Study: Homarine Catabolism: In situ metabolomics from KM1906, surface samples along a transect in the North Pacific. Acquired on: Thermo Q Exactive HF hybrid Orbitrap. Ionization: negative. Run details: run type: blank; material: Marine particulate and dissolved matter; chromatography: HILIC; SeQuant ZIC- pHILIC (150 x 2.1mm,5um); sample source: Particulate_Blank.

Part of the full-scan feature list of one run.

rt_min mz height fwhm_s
19.18 311.169 4.7e4 27
19.20 171.067 3.6e5 5
19.20 175.062 3.3e5 5
19.20 107.024 3.2e5 9
19.20 159.067 3.2e5 5
19.20 65.997 3.0e5 5
19.20 81.045 2.9e5 12
19.20 108.019 2.3e5 5
19.20 149.046 2.3e5 5
19.20 147.067 2.2e5 10
19.20 162.066 2.1e5 20
19.20 111.019 2.1e5 4
19.20 121.040 2.0e5 7
19.20 90.009 1.9e5 4
19.20 198.078 1.7e5 5
19.20 187.062 1.7e5 5
19.20 133.040 1.7e5 5
19.20 137.035 1.6e5 11
19.20 202.073 1.5e5 12
19.20 166.061 1.5e5 5
19.20 119.024 1.5e5 10
19.20 113.034 1.4e5 13
19.20 116.024 1.4e5 9
19.20 146.035 1.4e5 9
19.20 69.008 1.3e5 16
19.20 164.046 1.3e5 5
19.20 201.078 1.2e5 10
19.20 139.050 1.2e5 13
19.20 184.062 1.0e5 10
19.20 165.077 1.0e5 12
19.20 110.043 9.4e4 26
19.20 185.083 8.7e4 7
19.20 127.050 8.5e4 15
19.20 96.056 8.5e4 19
19.20 100.039 8.2e4 25
19.20 193.072 7.4e4 24
19.20 156.056 7.2e4 13
19.20 98.035 6.5e4 15
19.20 254.425 5.5e4 19
19.20 161.082 5.1e4 6
19.21 61.115 1.3e5 20
19.21 212.876 1.3e5 8
19.21 227.029 8.6e4 28
19.21 179.057 5.7e4 20
19.21 196.062 5.2e4 5
19.21 238.949 5.0e4 6
19.23 114.934 4.3e4 14
19.24 61.001 9.8e4 13
19.24 71.013 7.0e4 35
19.24 107.037 6.5e4 12
19.24 172.007 5.2e4 9
19.26 82.040 2.0e5 11
19.26 101.023 1.2e5 164
19.26 311.897 8.9e4 16
19.26 230.967 7.3e4 29
19.26 288.958 6.8e4 26
19.26 211.952 5.1e4 12
19.27 97.040 1.5e5 10
19.30 72.992 6.3e4 20
19.30 93.017 5.1e4 18
19.30 253.925 4.0e4 7
19.32 135.030 4.5e4 5
19.33 165.018 7.5e4 17
19.33 174.940 4.6e4 13
19.33 87.019 4.3e4 13
19.35 63.961 3.8e4 5
19.36 194.970 6.5e4 17
19.36 157.086 5.1e4 5
19.36 123.953 4.3e4 14
19.38 206.952 6.3e4 43
19.38 182.957 5.9e4 10
19.39 146.024 8.2e4 19
19.39 72.008 7.2e4 33
19.39 312.397 6.0e4 6
19.39 89.013 5.9e4 8
19.39 124.021 3.7e4 7
19.42 191.093 5.6e4 6
19.42 310.897 5.1e4 14
19.44 134.985 6.1e4 19
19.44 237.124 4.7e4 5
19.45 203.093 6.1e4 7
19.45 174.066 5.1e4 6
19.47 122.035 3.3e5 5
19.47 66.009 2.0e5 9
19.47 96.056 7.8e4 9
19.47 104.024 6.7e4 5
19.47 133.059 6.4e4 15
19.47 94.004 5.6e4 7
19.47 158.046 5.5e4 5
19.47 119.060 5.1e4 24
19.48 65.997 3.1e5 5
19.48 111.055 1.8e5 11
19.48 140.046 1.1e5 8
19.48 123.019 7.7e4 48
19.48 134.071 7.6e4 11
19.48 174.954 7.5e4 62
19.48 165.018 7.0e4 24
19.48 205.073 5.0e4 9
19.48 115.014 3.5e4 5
19.50 195.947 8.2e4 35
19.50 258.921 7.3e4 5
19.51 144.056 1.7e5 12
19.51 98.035 7.0e4 10
19.53 92.959 2.3e5 14
19.53 118.941 1.8e5 5
19.53 221.944 4.8e4 5
19.53 206.163 4.6e4 11
19.54 214.080 3.8e5 30
19.54 61.017 1.2e5 5
19.54 173.977 7.8e4 55
19.54 325.185 5.4e4 8
19.56 61.017 2.3e5 14
19.56 212.015 8.6e4 13
19.56 230.967 5.9e4 9
19.56 311.169 4.5e4 7
19.57 192.976 3.8e4 5
19.59 193.973 1.1e5 43
19.59 116.019 4.7e4 10
19.60 192.951 9.6e4 20
19.62 200.986 5.0e4 10
19.62 123.927 3.8e4 5
19.63 214.080 3.6e5 38
19.63 165.041 5.2e4 19
19.63 182.957 4.4e4 21
19.66 138.030 6.8e4 17
19.66 174.078 5.9e4 10
19.68 61.001 2.9e5 56
19.68 66.009 2.7e5 7
19.68 107.024 2.6e5 10
19.68 186.078 2.1e5 10
19.68 160.051 1.6e5 9
19.68 161.046 1.3e5 10
19.68 84.019 8.6e4 20
19.68 135.030 7.5e4 9
19.68 115.003 6.6e4 80
19.68 135.067 6.5e4 9
19.68 200.057 6.5e4 10
19.68 157.000 5.6e4 21
19.68 142.040 5.5e4 10
19.68 203.057 4.5e4 5
19.68 337.906 4.4e4 6
19.69 65.013 3.7e5 13
19.69 134.035 3.6e5 16
19.69 171.067 3.0e5 19
19.69 123.055 2.6e5 15
19.69 124.051 2.3e5 10
19.69 175.062 2.2e5 10
19.69 125.035 2.2e5 7
19.69 147.067 2.1e5 11
19.69 108.019 2.1e5 9
19.69 162.066 2.1e5 15
19.69 111.055 1.4e5 7
19.69 97.040 1.4e5 9
19.69 201.078 1.3e5 11
19.69 111.019 1.3e5 10
19.69 165.077 1.1e5 6
19.69 120.019 9.6e4 16
19.69 205.073 9.5e4 12
19.69 174.066 9.5e4 10
19.69 100.039 8.5e4 11
19.69 178.061 8.2e4 5
19.69 200.094 7.7e4 13
19.69 156.056 7.6e4 15
19.69 188.057 7.5e4 5
19.69 139.050 7.3e4 14
19.69 123.901 6.8e4 44
19.69 183.067 6.6e4 15
19.69 207.088 6.5e4 10
19.69 143.070 6.3e4 18
19.69 161.082 6.2e4 18
19.69 204.088 6.0e4 9
19.71 212.018 1.1e5 34
19.71 113.034 8.5e4 14
19.71 160.062 7.6e4 13
19.71 191.093 6.0e4 14
19.71 256.424 4.6e4 6
19.72 140.046 7.8e4 14
19.72 142.962 7.1e4 35
19.72 146.024 6.7e4 9
19.72 158.963 6.5e4 11
19.72 169.051 4.3e4 11
19.74 158.016 5.0e4 13
19.74 310.897 4.9e4 5
19.75 191.057 9.7e4 26
19.75 184.062 6.7e4 30
19.75 325.184 5.6e4 16
19.75 98.035 4.6e4 10
19.77 112.984 4.4e4 16
19.78 311.897 9.6e4 28
19.78 227.022 9.3e4 34
19.78 212.938 4.4e4 8
19.80 61.017 2.1e5 8
19.80 221.445 8.0e4 37
19.80 212.235 7.7e4 12
19.80 84.019 7.0e4 6
19.80 255.923 6.3e4 12
19.80 253.924 5.2e4 11
19.80 61.036 4.7e4 20
19.81 187.958 6.3e4 7
19.81 71.013 6.2e4 15
